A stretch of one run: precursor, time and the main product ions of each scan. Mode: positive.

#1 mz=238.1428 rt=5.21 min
238.1439,100
178.1203,21
87.0468,6
173.9846,4
197.0001,4
215.0981,3
214.9944,3
129.9681,3
132.9643,3
207.1330,3
119.9513,3
136.1121,3
151.0720,3
233.0681,3
148.0763,2
179.1244,2
122.0456,2
215.0558,2
186.9986,2

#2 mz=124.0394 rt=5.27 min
124.0401,100
79.0562,8

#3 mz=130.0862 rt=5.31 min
130.0878,100
86.0594,8
87.0580,7
102.0891,5

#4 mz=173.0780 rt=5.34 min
173.0768,100
150.0149,34
149.0615,10
149.0106,10
84.9648,9
149.9396,9
154.9350,9
111.1172,7
167.9721,7
102.0570,7
167.0240,6
157.1006,6
132.0013,4

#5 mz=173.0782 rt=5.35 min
173.0778,100
150.0151,18
150.0350,11
109.1018,8
130.0557,7
152.0637,7
167.9523,6
156.0646,3
163.1368,3

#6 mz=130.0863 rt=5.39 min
130.0838,100
118.1373,8
112.0776,7

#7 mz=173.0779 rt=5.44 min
173.0779,100
150.0072,12
127.0035,6
132.1015,6
112.0275,6
131.9987,5
130.0715,5
154.9650,5
157.0855,5
169.9873,5
167.9490,4
84.9598,4
143.9962,4

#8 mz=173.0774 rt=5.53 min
173.0780,100
149.9376,11
88.0279,11
131.9258,10
132.0053,9
152.0763,9
80.9932,7
133.9266,7
125.9884,6
148.9812,6
149.9600,5
150.0097,4

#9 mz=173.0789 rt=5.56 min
173.0788,100
149.9384,20
136.9994,11
150.0136,11
112.9469,10
114.1285,9
167.1030,9
121.0042,9
132.0633,8
138.0925,8
167.0106,8
171.0494,8
162.0423,6
156.1084,6
96.0475,5
132.0008,5
113.0818,4

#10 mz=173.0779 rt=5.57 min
173.0782,100
150.0150,19
126.9795,11
145.0777,10
156.1118,9
132.0915,9
97.1021,8
132.9312,8
147.9699,8
81.0728,7
125.9849,7
132.0029,6
139.1148,6

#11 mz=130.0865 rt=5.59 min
130.0881,100
75.0223,10
102.0929,10
84.0825,9
83.0871,7
95.0483,5

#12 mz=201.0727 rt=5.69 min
201.0705,100
183.1400,30
188.1375,20
175.0831,19
157.1417,15
177.0964,15
174.0536,12
182.9792,11
176.9733,10
86.9452,8

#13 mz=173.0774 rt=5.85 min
173.0784,100
149.8473,12
150.0107,11
130.0637,8
146.9864,7
131.9982,7
84.9608,7
131.9311,6
167.9537,3

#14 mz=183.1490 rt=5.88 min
183.1460,100
156.1406,89
159.9693,33
140.9612,26
141.9594,15
113.9623,12
131.9742,10
166.9720,10
168.8036,10
177.9758,10
97.9676,10
143.9958,9
165.1039,9
153.9540,8
143.0278,6

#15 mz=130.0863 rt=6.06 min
130.0879,100
102.0923,13
111.0798,7
126.9715,7
110.9753,6
113.0159,6
112.0858,5

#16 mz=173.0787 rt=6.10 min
173.0782,100
154.9269,8
149.9463,8
132.0013,7
132.0872,7
97.1005,6
150.0146,6
130.0580,6
169.9949,5
139.0756,4
171.0799,3

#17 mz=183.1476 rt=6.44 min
183.1465,100
159.9701,47
156.1380,31
141.9598,25
131.9731,18
156.1048,14
155.9767,12
124.9789,12
118.0726,11
157.1416,10
180.1075,10
140.0688,9
178.9845,9
161.9650,8
177.9853,8
103.0773,8
156.0405,8
158.8457,6
172.0647,6
157.9514,5

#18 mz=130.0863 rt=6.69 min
130.0879,100
122.0188,13
102.0913,13
117.0468,7
84.0802,5

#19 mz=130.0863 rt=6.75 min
130.0877,100
102.0950,8
119.0124,8
111.1134,8
114.9736,8
95.0488,7

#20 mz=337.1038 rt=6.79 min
337.1023,100
149.0165,9
176.9980,9
301.1280,8
245.0748,8
334.9735,7
171.1330,7
272.0490,7
311.0042,6
227.0652,6
227.0989,6
247.9807,6
262.8879,6
318.0272,6
197.0427,6
279.0466,6
132.9892,5
246.8671,5
259.1252,5
289.9450,5
297.0510,5
302.2639,5
242.9835,4
334.9268,4
203.0113,4
249.1837,3
335.1665,3
307.0593,3

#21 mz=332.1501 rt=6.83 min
149.0611,100
150.0602,31
273.0503,11
147.0796,10
227.8781,10
189.0490,10
260.9295,10
135.1166,9
204.9793,9
221.0233,9
280.9871,9
186.0665,7
197.0576,6
206.9837,6
264.9508,5

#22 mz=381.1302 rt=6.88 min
381.1304,100
339.0737,8
379.2813,7
266.1935,6
279.1341,5
249.0118,5
103.0749,5
230.0826,5
237.0259,4
296.0196,4
222.1056,4
362.1052,4
254.9515,4
318.0521,4
267.0612,4
329.1923,4
348.0502,4
175.0385,3
334.9475,3
167.0618,3
353.3069,3
101.0038,3
265.1485,3
358.9856,3
365.1731,3
357.2336,3
331.2143,2
262.8937,2

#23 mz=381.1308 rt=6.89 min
381.1295,100
379.2810,11
142.0147,8
227.0239,7
163.0309,7
132.9269,6
265.1185,6
132.9938,6
146.0712,6
103.0787,5
295.1892,5
264.9837,5
75.0005,4
231.0076,4
313.2047,4
334.9944,4
310.2369,4
343.1616,4
237.9991,3
315.2108,3
316.1562,3
377.1266,3
379.1324,3
316.2663,3
364.9809,2

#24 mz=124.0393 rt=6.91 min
124.0402,100
90.0192,4

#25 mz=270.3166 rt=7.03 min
270.3144,100
158.1914,12
232.0269,7
168.0150,7
169.0568,7
228.0493,7
134.9974,7
267.0750,6
84.9607,6
251.2040,6
149.0133,5
205.0175,5
233.1912,5
195.0171,4
265.0563,4
252.1034,4
265.1308,4
209.7869,4
255.1597,4

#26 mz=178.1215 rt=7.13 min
178.1199,100
119.0518,24
165.0074,18
166.0560,15
126.0227,15
119.0360,12
163.1339,12
131.0018,11
135.0909,9
172.0225,8

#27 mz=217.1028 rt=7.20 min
217.1024,100
176.9958,17
98.9781,13
125.0002,12
173.0781,10
174.0589,10
153.0053,9
182.0279,8
193.0343,8
169.9490,7
97.9934,6
157.1238,5

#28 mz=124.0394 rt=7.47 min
124.0383,100
124.0860,49
123.0555,12
123.0919,11
122.9138,5
124.0041,3

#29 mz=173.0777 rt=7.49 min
173.0757,100
149.9374,8
114.0588,7
155.1071,7
113.1330,6
124.0373,6
154.1188,4
131.9162,3

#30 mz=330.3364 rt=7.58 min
330.3384,100
193.2142,18
215.0690,16
102.0884,15
266.1587,14
324.9666,14
292.9901,12
190.1231,12
293.2213,12
247.0504,12
249.1944,12
266.9485,11
277.0269,11
124.9905,10
314.0900,10
319.1948,10
328.2825,10
111.1160,9
259.1065,9
260.0903,9
266.9029,9
308.9095,9
273.0227,9
312.3376,8
222.9438,8

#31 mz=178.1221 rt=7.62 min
178.1201,100
119.0523,33
149.0098,14
160.0770,13
135.9446,11
80.9480,10

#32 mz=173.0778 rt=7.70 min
173.0786,100
157.1254,12
112.0751,9
113.1076,9
127.0658,9
131.9816,9
90.9516,8
149.9388,7
150.0129,7
170.0958,6
130.0560,6

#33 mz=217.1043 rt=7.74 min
217.1042,100
110.9832,17
126.0126,17
148.9955,13
158.0184,13
151.9768,12
212.9948,11
173.1305,11
155.9779,9
130.9299,8
199.1123,5

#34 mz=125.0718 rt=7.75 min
102.9707,100
84.9638,99
125.0686,62

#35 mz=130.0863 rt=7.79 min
130.0879,100
84.0830,14
113.0599,13
85.1037,7
102.0920,7
89.0829,5

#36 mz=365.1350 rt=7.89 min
365.1345,100
337.2023,10
355.2053,6
139.0627,5
340.9227,5
163.0311,4
339.2393,4
151.0278,4
268.9388,4
306.1261,4
357.2337,4
210.8636,4
293.1647,4
265.1751,4
288.9605,4
324.8835,4
220.1303,3
336.9783,3
176.9707,3
229.0701,3
255.0267,3
338.1540,3
266.0667,3
299.1536,2
309.0214,2
340.2084,2
341.0044,2

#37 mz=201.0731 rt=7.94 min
201.0708,100
121.1012,10
179.1308,10
135.0020,8
97.9916,8
161.0983,7
182.0957,7
159.9663,7
127.0750,7
178.1128,7
80.9484,6
155.0042,6
167.1092,6
176.9693,6
173.1345,5
177.9557,4

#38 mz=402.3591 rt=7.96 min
283.2630,100
402.3581,39
284.2617,37
135.0051,13
312.9734,11
264.9617,11
313.0067,11
385.1634,11
343.2111,10
206.9298,10
293.2036,10
132.9870,9
337.1864,9
321.2138,8
203.0600,8
356.9668,8
302.1619,7
397.1220,7
326.0650,6
343.1608,5

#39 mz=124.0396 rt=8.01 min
124.0389,100
124.0863,39
123.0550,22
123.0964,7

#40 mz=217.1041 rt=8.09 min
217.1053,100
194.9935,16
164.0505,13
174.9537,13
190.0284,11
125.9884,9
179.0029,9
127.1075,8
135.0025,8
139.0786,8
176.9861,5

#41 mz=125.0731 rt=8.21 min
84.9626,100
125.0712,86
96.0440,30
102.9722,30
116.0091,28

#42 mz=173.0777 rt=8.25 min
173.0780,100
150.0144,19
88.0402,8
149.9400,6
139.8687,5
167.9305,5
131.9282,5
130.0620,3

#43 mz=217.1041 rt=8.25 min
217.1073,100
133.9732,11
80.9477,11
202.1094,10
158.0717,9
90.9787,9
170.9807,8
123.0803,8

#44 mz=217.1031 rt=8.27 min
217.1065,100
153.9620,25
196.9914,20
174.9893,14
200.1048,14
207.1282,13
143.1044,10
90.9770,10
131.0009,9
195.0132,7
199.1615,6
175.1158,5

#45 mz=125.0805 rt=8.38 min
120.9729,100
84.0451,77
84.9539,71
107.0613,71

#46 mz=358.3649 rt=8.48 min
358.3672,100
340.3566,12
163.0743,11
314.9685,8
282.9983,7
88.0758,6
331.1781,6
151.1516,6
221.2188,5
161.0143,5
288.9204,5
91.0559,5
175.0324,5
261.1844,4
238.9546,4
259.1672,4
275.8411,3

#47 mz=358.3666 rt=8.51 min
358.3660,100
319.2072,15
86.0964,11
91.0530,11
245.1096,11
226.9219,9
229.0672,9
218.0940,9
254.0423,8
235.9191,8
317.1678,8
329.0971,8
183.1316,8
212.9587,8
224.0454,8
340.9969,8
202.0846,7
163.0782,7
232.9989,6
356.2573,6
123.0648,6
212.1820,6
313.0802,6
80.9507,6
174.0414,5
266.1491,5
289.9907,5
353.0013,4

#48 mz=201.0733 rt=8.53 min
201.0719,100
157.9995,12
137.0461,11
159.9416,10
177.9837,10
123.0357,10
160.0213,10
147.1465,8
160.0613,8
172.0733,7
177.9540,7

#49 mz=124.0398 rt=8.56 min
124.0407,100
88.0211,7
79.0562,6
80.0501,5
107.1027,5
107.9506,4

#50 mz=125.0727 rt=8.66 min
125.0713,100
84.9609,87
122.0416,33
120.9819,30
102.9586,25
84.0827,24
80.0487,23

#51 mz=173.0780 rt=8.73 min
173.0782,100
114.0592,6
111.9787,4
111.1158,4
169.9442,4
133.9288,4
126.0870,4
131.9985,2
151.9371,2

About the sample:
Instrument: maXis
Study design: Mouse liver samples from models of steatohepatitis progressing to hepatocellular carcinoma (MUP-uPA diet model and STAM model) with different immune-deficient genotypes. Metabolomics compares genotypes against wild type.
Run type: blank
Data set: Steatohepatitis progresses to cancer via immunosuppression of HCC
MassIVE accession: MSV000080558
